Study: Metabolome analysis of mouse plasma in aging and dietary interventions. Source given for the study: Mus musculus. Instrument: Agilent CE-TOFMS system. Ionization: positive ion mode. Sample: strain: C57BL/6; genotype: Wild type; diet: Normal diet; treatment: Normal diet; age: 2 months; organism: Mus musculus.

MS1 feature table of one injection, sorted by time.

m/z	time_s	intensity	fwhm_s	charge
66.691	275	4.3e3	5	-
55.037	276	1.0e4	13	-
153.035	276	7.3e3	325	-
101.010	276	2.5e3	11	-
385.290	277	2.3e3	7	-
64.951	277	2.2e3	5	-
162.990	279	3.6e3	16	-
267.234	279	2.3e3	40	-
297.245	280	2.6e3	26	-
93.053	281	5.2e3	19	-
67.332	282	2.5e3	6	-
183.215	282	2.3e3	5	-
55.037	283	1.0e4	17	-
66.390	283	5.7e3	4	-
87.080	283	2.5e3	28	-
129.029	283	1.0e4	8	-
311.261	283	3.9e3	4	-
107.069	283	3.8e3	11	-
66.888	283	3.4e3	3	-
68.075	284	2.9e3	19	-
67.257	285	2.8e3	4	-
297.238	285	2.7e3	12	-
93.090	285	5.1e3	32	-
67.167	285	3.3e3	4	-
385.291	285	2.5e3	11	-
164.984	285	2.5e3	11	-
66.024	286	9.2e3	5	-
65.977	286	8.8e3	4	-
65.996	288	8.9e3	7	-
64.020	288	2.9e3	8	-
66.936	290	3.3e3	7	-
165.014	291	2.7e3	11	-
487.358	291	2.8e3	53	-
201.117	291	2.2e3	11	-
129.029	292	1.0e4	8	-
107.072	292	3.7e3	14	-
66.181	293	1.3e4	8	-
83.149	293	2.7e3	12	-
66.230	294	8.5e3	8	-
425.212	294	6.0e3	4	-
